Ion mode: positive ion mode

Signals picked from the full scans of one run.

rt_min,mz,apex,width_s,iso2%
0.05,102.093,1.1e1,8,-
0.07,143.959,3.0e1,13,-
0.07,159.966,1.1e1,3,-
0.08,135.945,8.1e0,3,-
0.09,145.930,1.8e1,4,-
0.12,112.964,1.3e1,4,-
0.12,111.020,9.9e0,8,-
0.14,156.966,7.1e0,5,-
0.16,128.954,5.0e1,24,-
0.17,145.935,2.1e1,5,-
0.17,154.966,7.9e0,8,-
0.19,142.963,2.1e1,10,-
0.19,186.962,3.0e1,6,-
0.22,117.940,1.8e1,12,-
0.24,114.962,9.1e0,4,-
0.25,113.968,4.9e1,4,-
0.25,241.888,1.5e1,5,-
0.27,111.034,7.5e0,4,-
0.27,201.013,7.1e0,2,-
0.28,143.964,2.8e1,7,-
0.30,113.964,4.7e1,4,-
0.31,145.928,2.1e1,6,-
0.33,102.089,8.1e0,6,-
0.34,142.965,1.9e1,8,-
0.36,186.954,2.4e1,7,-
0.36,263.882,1.0e1,6,-
0.36,113.967,4.8e1,22,-
0.36,185.990,8.1e0,3,-
0.38,112.955,9.1e0,5,-
0.41,114.965,1.1e1,6,-
0.43,258.887,1.3e1,5,-
0.44,130.970,5.0e1,12,-
0.44,186.961,3.7e1,4,-
0.45,159.964,1.3e1,5,-
0.45,182.966,1.0e1,3,-
0.46,114.973,1.2e1,8,-
0.48,117.940,1.7e1,8,-
0.48,112.959,7.1e0,3,-
0.49,241.893,1.8e1,6,-
0.49,139.966,1.2e1,3,-
0.53,117.937,1.4e1,11,-
0.56,115.968,1.0e1,5,-
0.57,128.957,4.2e1,6,-
0.58,182.972,1.4e1,4,-
0.58,102.096,6.1e0,7,-
0.59,118.944,8.1e0,5,-
0.60,154.968,7.1e0,3,-
0.60,111.968,6.1e0,5,-
0.61,113.965,4.7e1,4,-
0.61,186.965,3.2e1,5,-
0.62,135.952,1.1e1,8,-
0.63,143.962,3.0e1,7,-
0.65,130.970,4.2e1,4,-
0.66,139.968,1.5e1,5,-
0.69,146.167,3.1e1,5,-
0.70,756.844,5.0e1,3,-
0.70,387.897,3.2e1,4,-
0.70,499.901,3.1e1,4,-
0.70,105.005,2.7e1,4,-
0.70,840.837,1.8e1,3,-
0.70,813.343,1.7e1,4,-
0.71,110.265,4.8e1,3,-
0.71,215.922,4.7e1,4,-
0.71,757.850,4.1e1,4,-
0.71,584.894,4.1e1,2,-
0.71,726.873,3.5e1,4,-
0.71,868.850,3.4e1,4,-
0.71,783.814,3.4e1,3,-
0.71,703.790,3.3e1,3,-
0.71,298.947,3.3e1,4,-
0.71,683.837,2.5e1,3,-
0.71,110.311,2.4e1,3,-
0.71,568.850,2.2e1,3,-
0.72,611.891,5.2e1,3,-
0.72,498.911,4.9e1,4,-
0.72,481.864,4.2e1,4,-
0.72,152.039,3.6e1,4,-
0.72,263.938,3.4e1,4,-
0.72,133.003,3.3e1,3,-
0.72,301.907,3.1e1,4,-
0.72,297.949,2.6e1,4,-
0.72,483.859,2.5e1,3,-
0.72,267.937,2.1e1,3,-
0.72,151.950,1.8e1,6,-
0.72,127.028,1.8e1,4,-
0.72,125.042,1.3e1,3,-
0.73,416.873,4.8e1,3,-
0.73,123.046,4.1e1,4,-
0.73,450.913,4.1e1,4,-
0.73,446.834,3.7e1,4,-
0.73,271.947,3.3e1,3,-
0.73,170.066,3.0e1,4,-
0.73,117.951,2.9e1,2,-
0.73,727.873,2.7e1,3,-
0.73,729.841,2.4e1,4,-
0.73,453.908,2.4e1,3,-
0.73,115.993,2.1e1,4,-
0.73,400.941,1.8e1,3,-
0.74,452.909,4.3e1,4,-
0.74,484.861,1.8e1,4,-
0.74,131.042,1.6e1,4,-
0.74,171.068,1.0e1,5,-
0.84,484.711,2.9e1,3,-
0.85,223.979,4.6e1,3,-
0.85,252.979,3.8e1,2,-
0.87,502.827,1.8e1,3,-
0.88,221.032,2.4e1,4,-
0.91,129.058,3.3e1,2,-
0.91,111.045,3.0e1,2,-
0.92,106.052,2.7e1,10,-
0.92,900.226,2.5e1,2,-
0.93,868.274,4.6e1,3,-
0.93,112.054,3.2e1,2,-
0.93,115.041,2.8e1,4,-
0.94,883.265,5.1e1,3,-
0.94,613.160,3.4e1,5,-
0.94,268.103,3.3e1,4,-
0.94,477.166,3.3e1,6,-
0.94,618.238,2.5e1,3,-
0.95,133.060,4.6e1,4,-
0.95,1578.504,4.5e1,3,-
0.95,1067.322,4.4e1,4,-
0.95,381.552,3.7e1,4,-
0.95,643.182,3.3e1,5,-
0.95,185.012,2.2e1,5,-
0.96,576.102,5.2e1,8,-
0.96,396.045,4.8e1,5,-
0.96,448.168,4.8e1,5,-
0.96,525.662,3.1e1,4,-
0.96,354.110,2.8e1,5,-
0.96,268.109,2.7e1,4,-
0.96,1545.392,3.1e1,4,-
0.96,414.046,2.3e1,8,-
0.97,264.027,3.7e1,5,-
0.98,169.014,4.2e1,4,-
0.98,157.014,2.3e1,8,-
0.99,601.077,2.4e1,2,-
0.99,1443.268,1.2e1,4,-
1.00,280.956,4.5e1,4,-
1.00,1223.215,1.8e1,5,-
1.00,138.054,1.7e1,2,-
1.00,1203.212,1.5e1,5,-
1.01,777.126,3.2e1,5,-
1.01,797.142,5.1e1,6,-
1.01,499.118,3.6e1,11,-
1.01,874.078,2.2e1,6,-
1.01,1066.343,1.9e1,4,-
1.02,475.181,3.2e1,4,-
1.02,781.166,1.8e1,5,-
1.02,800.122,1.1e1,5,-
1.03,775.140,3.8e1,8,-
1.03,558.097,2.5e1,6,-
1.03,116.036,2.0e1,2,-
1.03,807.195,1.0e1,5,-
1.04,543.126,4.5e1,4,-
1.04,325.118,3.6e1,4,-
1.04,777.139,3.5e1,4,-
1.04,499.127,3.4e1,6,-
1.04,798.135,2.3e1,6,-
1.04,463.077,1.8e1,6,-
1.04,741.148,1.0e1,5,-
1.04,1551.305,8.1e0,5,-
1.05,145.053,3.2e1,5,-
1.05,448.183,2.2e1,8,-
1.05,1202.223,1.7e1,4,-
1.05,774.134,1.2e1,5,-
1.05,1179.202,9.1e0,3,-
1.06,1123.278,1.1e1,3,-
1.07,335.068,1.8e1,5,-
1.07,495.022,3.2e1,8,-
1.08,128.950,1.1e1,5,-
1.09,724.180,9.1e0,5,-
1.11,113.962,1.1e1,6,-
1.12,384.092,2.5e1,3,-
1.12,189.040,1.7e1,4,-
1.12,102.093,6.1e0,5,-
1.13,163.055,1.0e1,4,-
1.14,322.978,2.6e1,6,-
1.14,120.069,1.4e1,6,-
1.14,231.974,1.3e1,3,-
1.14,324.967,1.3e1,4,-
1.15,143.035,1.2e1,6,-
1.16,133.065,2.3e1,4,-
1.16,568.015,1.0e1,2,-
1.17,157.016,3.4e1,4,-
1.17,368.007,2.1e1,6,-
1.17,335.977,1.6e1,3,-
1.17,305.140,1.0e1,4,-
1.18,150.060,1.2e1,3,-
1.18,406.001,6.1e0,2,-
1.19,145.051,1.7e1,4,-
1.19,138.059,1.2e1,3,-
1.19,440.025,9.1e0,5,-
1.20,543.138,4.3e1,6,-
1.20,115.044,1.2e1,4,-
1.20,452.001,8.8e0,4,-
1.21,139.009,2.6e1,6,-
1.21,265.016,1.9e1,6,-
1.22,397.051,2.2e1,5,-
1.23,129.021,3.3e1,4,-
1.23,452.996,1.0e1,5,-
1.23,497.028,1.0e1,4,-
1.24,490.186,2.6e1,6,-
1.24,123.049,2.2e1,10,-
1.24,133.064,1.7e1,2,-
1.24,492.188,6.1e0,3,-
1.25,397.041,2.0e1,7,-
1.25,113.967,1.5e1,4,-
1.25,102.059,1.4e1,3,-
1.25,102.093,8.1e0,9,-
1.25,593.073,6.8e0,5,-
1.26,115.040,1.1e1,4,-
1.26,113.032,8.1e0,4,-
1.26,139.049,7.1e0,4,-
1.26,175.025,7.1e0,3,-
1.27,602.085,9.1e0,8,-
1.28,591.075,1.7e1,5,-
1.28,427.023,1.3e1,6,-
1.29,275.997,4.2e1,6,-
1.29,514.124,2.9e1,4,-
1.29,396.044,4.5e1,11,-
1.29,174.081,2.2e1,3,-
1.29,233.987,1.1e1,9,-
1.29,433.016,1.0e1,5,-
1.29,343.131,7.1e0,4,-
1.30,514.133,4.9e1,5,-
1.30,102.054,1.1e1,3,-
1.31,544.087,2.4e1,7,-
1.31,259.973,1.1e1,4,-
1.32,219.101,4.0e1,3,-
1.32,136.062,3.8e1,5,-
1.32,261.059,3.6e1,3,-
1.32,109.029,1.4e1,2,-
1.32,145.962,1.3e1,4,-
1.32,603.090,8.1e0,5,-
1.32,494.014,8.1e0,6,-
1.32,163.059,6.1e0,3,-
1.33,165.059,1.9e1,4,-
1.34,129.020,4.9e1,10,-
1.34,124.041,4.6e1,3,-
1.34,382.082,4.1e1,5,-
1.34,489.180,1.0e1,4,-
1.34,589.073,3.2e1,15,-
1.35,115.040,1.8e1,6,-
1.35,289.984,9.8e0,6,-
1.35,143.962,9.1e0,8,-
1.36,141.963,3.3e1,6,-
1.36,393.995,2.1e1,3,-
1.36,426.015,1.4e1,4,-
1.37,544.068,1.7e1,2,-
1.37,215.017,1.2e1,6,-
1.38,247.041,2.1e1,6,-
1.40,158.963,1.5e1,3,-
1.40,101.024,9.1e0,4,-
1.40,392.007,9.1e0,4,-
1.40,117.936,6.1e0,5,-
1.41,165.057,2.7e1,4,-
1.41,269.971,2.1e1,4,-
1.41,186.981,1.0e1,5,-
1.42,148.066,3.3e1,5,-
1.42,419.962,2.0e1,3,-
1.44,134.041,2.4e1,6,-
1.44,433.974,1.3e1,5,-
1.45,277.036,3.6e1,6,-
1.45,243.991,1.1e1,5,-
1.46,185.009,2.6e1,5,-
1.46,263.956,1.8e1,2,-
1.48,601.071,2.1e1,6,-
1.49,125.022,4.5e1,6,-
1.49,123.003,8.5e0,7,-
1.50,462.989,4.9e1,2,-
1.50,405.985,4.7e1,5,-
1.50,222.063,4.4e1,4,-
1.50,141.020,4.2e1,4,-
1.50,291.969,1.7e1,5,-
1.51,426.017,1.9e1,4,-
1.51,102.055,9.1e0,11,-
1.51,409.028,4.6e1,3,-
1.51,215.017,4.2e1,5,-
1.51,201.963,2.4e1,6,-
1.51,382.028,2.0e1,4,-
1.51,436.993,1.2e1,3,-
1.51,116.077,7.1e0,3,-
1.52,230.991,5.1e1,3,-
1.52,291.960,2.1e1,6,-
1.52,188.092,8.9e0,4,-
1.52,542.051,7.1e0,4,-
1.53,158.968,2.0e1,3,-
1.55,229.157,3.8e1,6,-
1.55,248.038,3.2e1,6,-
1.55,406.148,2.0e1,3,-
1.55,427.024,1.5e1,4,-
1.55,446.014,8.1e0,3,-
1.56,127.042,2.4e1,11,-
1.56,558.104,6.1e0,4,-
1.58,128.957,2.6e1,4,-
1.58,101.027,6.1e0,6,-
1.59,129.024,2.0e1,4,-
1.60,361.966,1.2e1,4,-
1.60,120.065,1.0e1,3,-
1.60,145.050,8.1e0,5,-
1.61,139.007,3.0e1,3,-
1.61,513.048,6.1e0,5,-
1.63,322.084,1.8e1,4,-
1.64,228.974,4.4e1,5,-
1.64,143.957,1.5e1,4,-
1.64,127.035,1.0e1,5,-
1.66,276.000,2.5e1,6,-
1.66,256.135,2.1e1,5,-
1.67,524.196,1.5e1,3,-
1.67,259.969,1.3e1,3,-
1.67,215.954,6.6e0,5,-
1.67,113.969,2.0e1,4,-
1.68,182.080,2.8e1,6,-
1.68,128.950,2.4e1,6,-
1.69,128.955,2.4e1,10,-
1.71,136.072,1.0e1,5,-
1.72,111.011,6.1e0,4,-
1.73,186.965,2.0e1,5,-
1.74,130.970,2.6e1,15,-
1.74,138.998,8.1e0,4,-
1.74,139.969,6.1e0,4,-
1.74,382.026,6.1e0,2,-
1.75,127.044,1.6e1,6,-
1.75,143.036,9.1e0,3,-
1.75,277.961,9.1e0,5,-
1.75,117.941,7.1e0,9,-
1.76,245.090,6.3e0,4,-
1.78,145.938,1.9e1,5,-
1.78,124.047,1.7e1,6,-
1.79,360.143,9.5e0,3,-
1.80,515.114,1.8e1,3,-
1.80,184.993,1.6e1,4,-
1.81,158.962,4.6e1,14,-
1.81,313.574,2.3e1,4,-
1.81,323.352,7.1e0,2,-
1.82,115.040,1.5e1,3,-
1.82,172.058,1.3e1,5,-
1.82,673.153,1.2e1,3,-
1.83,343.992,2.0e1,5,-
1.83,489.154,7.1e0,2,-
1.84,128.952,2.4e1,2,-
1.84,347.984,6.7e0,4,-
1.85,166.059,4.1e1,9,-
1.85,524.195,3.1e1,5,-
1.86,275.023,2.6e1,5,-
1.87,213.984,3.4e1,5,-
1.87,215.976,1.5e1,4,-
1.88,119.051,3.3e1,3,-
1.88,113.966,3.2e1,29,-
1.88,361.010,1.9e1,3,-
1.88,667.084,1.8e1,2,-
1.88,258.976,6.1e0,3,-
1.89,485.131,2.2e1,4,-
1.89,275.568,2.2e1,3,-
1.89,159.029,1.3e1,6,-
1.89,269.165,3.6e1,3,-
1.89,219.137,2.8e1,5,-
1.89,346.059,2.5e1,3,-
1.89,199.941,1.1e1,6,-
1.90,241.162,3.7e1,7,-
1.90,104.107,1.2e1,8,-
1.91,350.048,6.1e0,4,-
1.92,189.127,1.9e1,4,-
1.92,145.940,9.3e0,3,-
1.94,169.014,3.1e1,3,-
1.94,229.155,3.0e1,7,-
1.94,128.957,3.0e1,6,-
1.94,186.966,1.3e1,4,-
1.96,462.251,1.4e1,4,-
1.97,267.878,1.2e1,4,-
1.97,123.050,6.1e0,4,-
1.99,104.112,8.1e0,5,-
2.00,175.110,8.1e0,3,-
2.00,117.939,9.1e0,2,-
2.00,100.511,7.1e0,4,-
2.01,702.144,1.2e1,5,-
2.01,182.080,8.1e0,3,-
2.02,128.953,3.0e1,4,-
2.02,258.149,2.2e1,3,-
2.02,155.008,1.2e1,4,-
2.02,130.047,9.1e0,9,-
2.03,276.158,7.1e0,5,-
2.05,153.066,1.6e1,2,-
2.05,277.027,1.1e1,4,-
2.08,102.095,1.1e1,6,-
2.09,241.160,2.0e1,4,-
2.10,114.973,1.0e1,10,-
2.11,111.985,9.0e0,5,-
2.11,169.980,1.0e1,5,-
2.13,153.011,8.9e0,4,-
2.13,112.016,6.2e0,4,-
2.14,143.958,1.5e1,13,-
2.14,275.117,1.0e1,4,-
2.15,113.967,5.0e1,18,-
2.15,384.018,1.5e1,5,-
2.16,128.956,3.9e1,6,-
2.16,145.055,1.0e1,5,-
2.16,478.113,3.5e1,5,-
2.16,155.003,1.1e1,4,-
